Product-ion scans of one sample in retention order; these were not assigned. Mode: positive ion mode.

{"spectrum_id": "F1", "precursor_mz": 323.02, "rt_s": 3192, "mz_array": [251.0340,295.0239,304.0241,305.0276,323.0188], "intensity_array": [5,6,100,12,20]}

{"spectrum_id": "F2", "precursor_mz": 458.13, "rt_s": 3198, "mz_array": [306.0761,307.0788,350.0656,368.0762,385.1029,395.1237,413.0773,413.1344,413.9825,429.9766,431.1017,431.9927,439.0555,439.0919,439.3462,440.0069,440.0585,440.1238], "intensity_array": [27,4,11,5,8,4,4,100,13,3,4,5,12,3,4,4,4,25]}

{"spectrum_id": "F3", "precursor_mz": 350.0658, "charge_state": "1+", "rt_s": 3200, "mz_array": [304.0241,322.0345,323.0379,350.0659], "intensity_array": [19,100,5,16]}

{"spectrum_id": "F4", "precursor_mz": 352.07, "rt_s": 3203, "mz_array": [305.0276,306.0299,322.0349,323.0380,324.0402,341.0486], "intensity_array": [11,5,11,100,55,3]}

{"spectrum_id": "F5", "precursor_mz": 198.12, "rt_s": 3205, "mz_array": [76.9908,85.0755,111.0917,120.0235,154.1340,156.0479,169.9300,170.9143,177.9345,180.1496,180.9346,187.9395,192.2373,193.9302,195.9311,195.9460], "intensity_array": [4,4,51,11,59,6,100,21,6,64,10,5,4,20,4,25]}

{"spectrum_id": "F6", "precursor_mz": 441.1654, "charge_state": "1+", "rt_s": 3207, "mz_array": [202.0499,265.0609,331.0718,366.0875,394.0824,395.0666,396.0692,396.1277,412.0931,413.0770,414.0801,422.1137,423.1168], "intensity_array": [22,6,2,5,8,21,3,2,74,100,3,53,16]}

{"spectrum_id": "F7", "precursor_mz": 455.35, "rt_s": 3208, "mz_array": [209.1650,210.1489,210.1683,211.1523,226.1914,227.1949,327.2840,336.2282,337.2317,338.2344,418.3260,435.3329,436.3366,437.3393], "intensity_array": [22,5,21,5,6,7,3,7,20,4,6,2,100,40]}

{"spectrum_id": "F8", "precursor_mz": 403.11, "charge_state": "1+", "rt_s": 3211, "mz_array": [120.0233,337.2119,338.2158,339.2181,340.0451,358.0557,369.2384,370.2419,371.2446,384.2570,385.0820,385.2590], "intensity_array": [4,3,15,15,2,56,11,100,94,3,13,5]}

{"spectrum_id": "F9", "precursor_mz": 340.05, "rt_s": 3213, "mz_array": [209.1649,210.1490,227.1755,228.1594,267.7227,276.7277,322.0347,322.2491,331.2541], "intensity_array": [4,25,18,5,3,100,12,2,67]}

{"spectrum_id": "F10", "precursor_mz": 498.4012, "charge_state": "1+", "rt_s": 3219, "mz_array": [159.0921,201.0124,216.1236,254.8585,323.0613,351.8137,379.1268,387.0634,391.7451,409.0246,432.7833,435.2609,453.3452,470.0425,480.1295,480.9887,481.1047,481.3374], "intensity_array": [5,4,13,5,4,5,4,5,100,6,10,13,35,17,95,7,21,5]}

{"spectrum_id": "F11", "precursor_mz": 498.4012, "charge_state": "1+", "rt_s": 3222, "mz_array": [214.1723,216.1228,229.0355,242.8867,273.3118,291.1925,336.0370,391.7436,392.2455,392.7464,409.9723,451.4351,455.0304,456.1120,480.9852,481.1031,481.3381,482.0661], "intensity_array": [4,16,4,4,4,7,4,100,32,11,7,5,13,7,10,21,9,5]}

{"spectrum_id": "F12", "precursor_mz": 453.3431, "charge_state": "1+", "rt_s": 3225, "mz_array": [209.1651,210.1491,226.1916,326.2805,336.2284,343.3072,417.3232,435.3334,436.3368,453.3440], "intensity_array": [22,7,11,3,21,3,5,100,23,15]}

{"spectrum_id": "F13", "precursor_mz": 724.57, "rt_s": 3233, "mz_array": [213.7648,297.8420,331.7411,339.1461,387.6899,505.1032,506.1064,509.9588,523.1135,524.1170,547.1222,592.9226,616.1721,650.8950,679.4056,706.2003,707.0644,715.5946], "intensity_array": [3,4,3,3,4,17,34,4,41,100,3,3,10,4,7,5,7,5]}

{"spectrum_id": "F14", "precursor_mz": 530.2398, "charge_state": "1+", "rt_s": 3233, "mz_array": [255.7442,377.1132,436.7878,437.4488,440.1218,449.9206,450.9108,451.9185,454.3152,459.0982,468.1204,484.3291,485.0088,485.1469,485.1818,502.1073,503.1332,513.0938], "intensity_array": [3,100,3,4,6,7,5,12,9,5,12,5,4,15,63,5,11,15]}

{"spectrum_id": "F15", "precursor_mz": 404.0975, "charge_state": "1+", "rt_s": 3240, "mz_array": [120.0238,224.8255,247.9822,306.1705,312.2534,337.2124,338.2158,339.2183,340.2211,358.0551,359.0592,369.2381,370.2406,371.2445,372.2469,385.0826,385.2624,386.0674], "intensity_array": [7,3,3,4,3,4,5,14,3,6,75,7,9,100,25,10,4,17]}

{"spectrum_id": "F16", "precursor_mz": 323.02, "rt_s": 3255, "mz_array": [251.0340,295.0239,304.0241,305.0275,323.0187], "intensity_array": [13,18,100,18,26]}

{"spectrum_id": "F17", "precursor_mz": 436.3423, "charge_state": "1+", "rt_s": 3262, "mz_array": [182.1540,209.1650,210.1490,210.1683,211.1523,226.1915,227.1949,228.1595,309.2535,326.2801,335.2441,336.2282,337.2316,417.3225,418.3256], "intensity_array": [3,23,19,6,4,49,10,4,3,3,5,100,40,34,17]}

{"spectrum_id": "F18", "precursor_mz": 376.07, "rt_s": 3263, "mz_array": [303.0399,321.0507,331.0714,349.0818], "intensity_array": [3,16,20,100]}

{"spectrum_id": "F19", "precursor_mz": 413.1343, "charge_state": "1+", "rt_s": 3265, "mz_array": [120.0235,175.0029,304.1089,305.1159,306.0764,306.1201,320.1028,342.0957,368.0764,369.0800,378.1162,385.0818,385.1658,386.0677,395.0663,396.0691,396.1273,397.0720], "intensity_array": [3,3,3,10,4,5,5,4,14,100,11,4,8,4,43,41,78,4]}

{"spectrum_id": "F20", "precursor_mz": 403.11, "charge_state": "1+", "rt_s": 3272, "mz_array": [120.0234,337.2121,338.2155,339.2185,340.0452,358.0558,369.2375,370.2419,371.2444,384.2575,385.0821,385.2612], "intensity_array": [2,3,16,12,3,100,6,86,68,4,17,4]}

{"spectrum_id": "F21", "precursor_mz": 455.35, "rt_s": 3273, "mz_array": [209.1650,210.1489,210.1683,211.1523,226.1915,227.1950,327.2838,336.2284,337.2318,338.2344,418.3260,419.3290,435.3327,436.3365,437.3393], "intensity_array": [23,5,21,5,7,6,3,7,20,4,6,2,2,100,49]}

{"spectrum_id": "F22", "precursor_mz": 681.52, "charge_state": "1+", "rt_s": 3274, "mz_array": [209.1652,326.2807,327.2843,336.2287,337.2320,435.3337,436.3372,437.3202,452.3603,453.3638,454.3470,553.4523,563.4001,570.4791,644.4951,662.5052,663.5084,681.5184], "intensity_array": [5,4,4,7,7,11,21,4,4,8,4,4,6,3,7,100,26,52]}

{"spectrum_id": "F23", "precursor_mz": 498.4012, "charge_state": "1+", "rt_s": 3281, "mz_array": [178.9852,200.0236,216.1240,291.1942,298.2031,304.0171,322.0284,325.0048,357.0088,366.8152,391.7448,404.4134,409.0250,453.3454,470.0441,480.1299,480.9912,481.1042], "intensity_array": [3,4,8,8,6,4,4,4,3,4,100,4,7,40,15,60,4,22]}

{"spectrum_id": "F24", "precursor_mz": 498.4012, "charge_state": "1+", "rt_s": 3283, "mz_array": [216.1229,259.7543,284.6846,291.1935,391.7438,392.2458,392.7492,406.4449,409.9724,432.7859,454.3447,454.8159,455.0302,480.9846,481.1056,481.3363,481.9902,482.1069], "intensity_array": [15,4,4,6,100,51,7,5,6,5,6,4,18,8,24,7,5,6]}

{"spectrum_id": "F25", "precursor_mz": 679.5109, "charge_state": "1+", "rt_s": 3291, "mz_array": [209.1665,210.1505,326.2827,336.2307,337.2149,435.3364,436.3205,452.3631,453.3462,552.4522,562.4000,569.4791,643.4958,644.4995,661.5063,662.5095,663.5136,679.5161], "intensity_array": [9,5,11,18,5,33,11,22,7,4,13,5,12,4,100,43,7,90]}

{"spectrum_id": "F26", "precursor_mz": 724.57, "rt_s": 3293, "mz_array": [287.8237,295.9642,312.3366,426.8508,447.9510,505.1032,506.1069,523.1133,524.1169,524.4311,616.1709,661.1068,683.6597,700.1062,701.9931,706.2006,706.4566,707.0834], "intensity_array": [4,4,4,4,5,18,35,48,100,4,10,5,5,4,4,6,6,5]}

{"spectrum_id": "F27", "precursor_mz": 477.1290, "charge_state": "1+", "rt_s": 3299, "mz_array": [152.1486,175.0023,267.8778,302.1049,350.0653,368.0768,369.0787,377.0905,378.0453,384.0502,405.0871,408.0498,442.0735,449.0767,450.0605,451.0639,459.0984,460.0833], "intensity_array": [4,18,4,23,10,45,5,9,5,100,24,12,7,18,35,5,48,12]}

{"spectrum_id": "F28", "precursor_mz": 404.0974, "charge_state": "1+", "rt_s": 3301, "mz_array": [120.0238,172.0887,195.8352,336.2371,339.2182,340.2253,341.7676,342.0352,358.0548,359.0593,370.2424,371.2447,372.2463,373.2087,385.0820,385.2582,386.0833,394.8349], "intensity_array": [5,4,5,4,13,6,4,4,13,100,8,97,24,4,14,5,21,4]}

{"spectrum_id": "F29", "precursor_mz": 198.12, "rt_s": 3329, "mz_array": [79.8834,79.9967,100.8859,111.0917,111.8482,121.1292,124.9970,154.1339,169.9300,170.9142,180.1495,181.0975,187.9407,193.9305,195.9459], "intensity_array": [6,6,5,77,5,6,5,100,66,14,46,8,8,14,12]}

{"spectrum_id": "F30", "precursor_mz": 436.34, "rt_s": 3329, "mz_array": [182.1540,209.1650,210.1489,210.1684,211.1523,226.1914,227.1949,228.1594,309.2534,326.2806,335.2443,336.2281,337.2315,417.3224,418.3254], "intensity_array": [3,24,20,7,6,47,14,5,3,3,5,100,50,29,23]}

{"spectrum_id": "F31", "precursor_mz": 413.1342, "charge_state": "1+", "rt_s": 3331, "mz_array": [174.0186,305.1164,306.0758,367.0718,368.0761,369.0800,378.1159,385.0818,385.1660,386.0845,395.0663,396.0695,396.1274,397.0717], "intensity_array": [5,4,3,7,20,100,10,5,4,6,41,72,76,4]}

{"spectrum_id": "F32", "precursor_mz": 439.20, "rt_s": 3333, "mz_array": [202.0500,265.0610,349.0820,366.0884,376.0820,377.1131,394.0815,394.1398,395.0668,411.0663,411.0992,411.8643,412.0722,412.0939,421.1055,422.1134,422.1710], "intensity_array": [15,6,2,8,2,13,7,100,8,3,2,2,5,79,3,62,40]}

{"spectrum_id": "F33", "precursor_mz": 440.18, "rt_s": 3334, "mz_array": [202.0499,367.0710,395.0663,412.0935,413.0767,413.1091,413.1184,422.1135,423.0979], "intensity_array": [4,2,18,5,100,2,2,4,2]}

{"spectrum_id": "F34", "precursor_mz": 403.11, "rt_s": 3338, "mz_array": [337.2121,338.2155,339.2180,340.0468,358.0556,369.2377,370.2416,371.2444,385.0821,385.2620], "intensity_array": [3,2,7,2,100,4,20,39,8,2]}

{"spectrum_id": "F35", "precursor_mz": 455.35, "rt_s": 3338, "mz_array": [209.1650,210.1489,210.1683,211.1522,211.1715,226.1913,227.1949,327.2838,336.2281,337.2316,338.2345,418.3257,419.3286,435.3328,436.3365,437.3393], "intensity_array": [24,6,25,5,3,7,8,2,7,21,6,6,3,3,100,74]}

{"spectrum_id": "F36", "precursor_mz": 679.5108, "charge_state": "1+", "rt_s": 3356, "mz_array": [209.1666,210.1506,326.2828,336.2308,337.2150,435.3366,436.3210,436.3388,452.3633,453.3464,562.3998,569.4794,643.4962,644.4998,661.5066,662.5098,663.5134,679.5162], "intensity_array": [10,5,11,19,5,35,10,9,22,7,12,5,12,5,81,43,7,100]}

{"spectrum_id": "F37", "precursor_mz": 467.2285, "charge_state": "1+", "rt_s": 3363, "mz_array": [337.2127,340.2584,354.2390,421.0450,421.9954,422.1710,423.0633,424.0458,439.0562,440.0417,449.0412,449.0769,449.1148,449.3120,449.3487,449.8083,450.0240,450.0827], "intensity_array": [18,5,17,6,8,13,13,12,16,7,12,48,7,100,13,9,29,15]}

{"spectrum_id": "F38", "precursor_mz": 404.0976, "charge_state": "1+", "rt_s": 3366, "mz_array": [105.0370,149.1324,234.1562,252.9655,273.2709,299.2194,303.0294,338.2153,339.2188,358.0552,359.0594,366.0300,370.2429,371.2442,372.2460,385.0831,386.0660,386.1024], "intensity_array": [6,5,5,6,7,6,8,6,9,9,62,6,9,100,30,9,46,5]}

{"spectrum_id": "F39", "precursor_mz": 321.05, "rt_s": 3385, "mz_array": [303.0400,304.0241,321.0506], "intensity_array": [100,15,20]}

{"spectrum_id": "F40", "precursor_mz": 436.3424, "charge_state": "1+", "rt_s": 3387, "mz_array": [182.1540,209.1648,210.1489,210.1682,211.1523,226.1914,227.1949,228.1596,229.1631,309.2538,326.2796,335.2438,336.2281,337.2315,417.3223,418.3253], "intensity_array": [2,24,22,11,7,52,20,4,2,4,4,5,100,75,29,32]}

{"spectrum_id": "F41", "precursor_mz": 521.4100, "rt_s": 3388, "mz_array": [168.1748,209.1649,210.1491,277.2275,278.2113,294.2541,295.2380,336.2281,394.3430,404.2906,411.3698,435.3331,453.3437,476.1453,503.0892,503.3957,504.0953], "intensity_array": [4,10,2,7,2,6,9,7,5,3,2,13,27,5,4,100,8]}

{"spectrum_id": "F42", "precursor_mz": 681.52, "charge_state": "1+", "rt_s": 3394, "mz_array": [209.1653,326.2808,327.2845,336.2288,337.2321,435.3340,436.3373,437.3206,437.3399,452.3606,453.3643,454.3471,553.4521,563.4003,644.4952,662.5054,663.5086,681.5189], "intensity_array": [6,4,3,7,7,12,25,3,3,3,7,4,3,5,6,100,29,12]}

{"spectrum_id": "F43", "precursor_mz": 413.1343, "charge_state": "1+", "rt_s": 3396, "mz_array": [306.0746,306.1205,320.1035,324.0843,342.0967,368.0768,369.0800,369.1278,378.1162,385.1653,395.0667,396.0695,396.1273,397.0721], "intensity_array": [3,2,2,2,2,13,100,2,6,3,13,30,49,3]}

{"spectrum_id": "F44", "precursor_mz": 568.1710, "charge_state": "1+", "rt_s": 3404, "mz_array": [201.1022,202.1060,209.1656,336.2286,343.3069,350.0663,351.0696,368.0768,369.0801,435.3348,453.3438,469.3411,506.1066,524.1173,541.0638,551.1649,551.4645,568.1793], "intensity_array": [32,14,10,11,63,49,57,86,100,26,55,6,55,86,10,97,33,11]}

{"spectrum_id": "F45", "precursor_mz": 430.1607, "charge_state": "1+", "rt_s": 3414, "mz_array": [320.9207,322.0339,342.0175,368.0763,384.0500,385.0521,385.1030,402.0609,403.0635,412.0450,412.1292,413.0522], "intensity_array": [2,8,3,12,8,3,100,38,8,24,4,18]}

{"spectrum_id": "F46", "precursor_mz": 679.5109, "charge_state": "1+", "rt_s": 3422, "mz_array": [209.1666,210.1506,326.2829,336.2309,337.2151,435.3367,436.3209,436.3385,452.3633,453.3464,562.4000,569.4794,643.4963,644.4998,661.5067,662.5099,663.5137,679.5164], "intensity_array": [10,5,11,19,5,35,11,8,23,7,13,5,13,5,100,46,7,100]}

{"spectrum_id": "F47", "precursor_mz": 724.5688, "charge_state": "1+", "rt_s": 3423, "mz_array": [230.8266,341.2481,392.4536,404.3815,429.1744,457.6713,481.9262,505.1043,506.1109,523.1171,524.1194,536.2841,643.0999,672.0591,679.1226,706.1097], "intensity_array": [4,7,5,5,5,4,6,17,27,34,100,5,6,5,6,6]}

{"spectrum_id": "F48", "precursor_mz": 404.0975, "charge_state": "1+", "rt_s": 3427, "mz_array": [160.0017,200.1241,219.8464,275.0549,284.7506,287.9820,311.1904,339.2184,340.2204,358.0568,359.0592,369.2389,370.2422,371.2445,372.2469,385.0812,385.2598,386.0850], "intensity_array": [3,3,3,3,3,3,3,15,5,4,31,6,8,100,25,20,6,19]}

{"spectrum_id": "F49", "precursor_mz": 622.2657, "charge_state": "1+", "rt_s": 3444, "mz_array": [377.1135,422.1709,440.1236,441.1265,532.1497,577.0345,577.2090], "intensity_array": [4,5,6,4,18,10,100]}

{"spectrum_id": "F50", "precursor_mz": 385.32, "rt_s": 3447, "mz_array": [175.0027,234.1775,334.7274,335.2291,350.0658,367.0923,368.0765], "intensity_array": [2,4,13,6,4,7,100]}

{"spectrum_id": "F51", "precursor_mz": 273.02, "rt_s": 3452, "mz_array": [153.0785,167.0941,193.0973,194.1051,202.9576,203.9655,216.9735,217.9813,228.0019,229.0958,229.9812,230.9891,231.9968,243.9845,244.9923,245.0285,246.0125,255.9969], "intensity_array": [22,43,14,5,4,4,10,3,12,3,41,10,26,4,5,54,100,4]}

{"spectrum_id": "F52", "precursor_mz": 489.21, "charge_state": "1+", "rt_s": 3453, "mz_array": [245.1900,262.2166,306.2065,353.2589,371.2696,372.2713,373.2754,389.2801,390.2832,391.2861,407.2904,408.2941,453.1935,470.2097,471.0777,471.2041], "intensity_array": [7,4,3,3,66,6,2,87,9,3,24,3,14,12,2,100]}

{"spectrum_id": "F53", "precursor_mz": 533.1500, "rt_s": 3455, "mz_array": [425.1124,426.1185,439.0926,440.0959,454.0806,487.0949,488.0964,489.0931,490.0963,504.9667,505.1224,514.1398,515.0832,515.1432,516.1083], "intensity_array": [6,2,100,73,7,6,5,4,6,3,2,94,3,57,3]}

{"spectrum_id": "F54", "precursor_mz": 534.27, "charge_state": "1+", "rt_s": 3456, "mz_array": [167.9750,175.9082,256.2340,336.7711,435.3344,440.0972,441.0992,454.0798,455.0841,456.0960,489.2148,495.2917,498.0720,506.1038,506.9654,515.3973,516.0833,516.1458], "intensity_array": [4,5,5,5,8,17,43,12,7,8,100,4,6,7,11,6,13,34]}

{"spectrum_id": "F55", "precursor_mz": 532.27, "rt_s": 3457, "mz_array": [425.1137,439.0929,487.0927,487.1921,487.2198,489.0931,496.0663,504.1191,514.0757,514.1403,515.1092], "intensity_array": [4,100,4,18,54,11,14,4,2,36,2]}

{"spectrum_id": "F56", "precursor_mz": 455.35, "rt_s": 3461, "mz_array": [209.1650,210.1487,210.1683,211.1523,211.1719,226.1915,227.1948,327.2840,336.2283,337.2317,338.2343,418.3258,427.0564,427.0924,435.3322,436.3365,437.3393], "intensity_array": [22,4,21,4,2,6,6,3,7,19,3,5,4,4,2,100,39]}

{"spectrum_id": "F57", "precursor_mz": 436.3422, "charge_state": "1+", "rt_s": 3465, "mz_array": [182.1540,209.1649,210.1490,210.1682,211.1524,226.1915,227.1948,228.1595,309.2537,326.2803,335.2440,336.2282,337.2316,357.8770,417.3224,418.3255], "intensity_array": [2,22,20,5,4,43,13,4,3,3,5,100,42,3,31,19]}

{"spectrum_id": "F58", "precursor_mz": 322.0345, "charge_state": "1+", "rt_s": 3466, "mz_array": [251.0340,295.0238,304.0241,305.0276,322.0348], "intensity_array": [7,10,100,24,6]}

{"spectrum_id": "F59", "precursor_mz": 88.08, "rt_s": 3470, "mz_array": [56.0401,69.0069,70.0651,71.0491,76.1071], "intensity_array": [4,4,100,21,4]}

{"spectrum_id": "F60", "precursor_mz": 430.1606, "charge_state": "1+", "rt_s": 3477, "mz_array": [216.1229,279.0292,318.9219,322.0337,342.0176,368.0762,384.0511,385.1030,385.1932,402.0611,403.0640,411.0594,412.0129,412.0457,412.1311,413.0539], "intensity_array": [3,2,2,5,3,13,3,100,2,17,2,2,3,13,6,9]}

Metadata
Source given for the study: environmental samples
Mass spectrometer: LTQ Orbitrap Velos Pro
Setting: Laurel stream
Health: hydraulic fracturing impacted
Treatment: DBNPA biocide
Microcosm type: biotic
Material: stream water
Time: day 28
Dataset: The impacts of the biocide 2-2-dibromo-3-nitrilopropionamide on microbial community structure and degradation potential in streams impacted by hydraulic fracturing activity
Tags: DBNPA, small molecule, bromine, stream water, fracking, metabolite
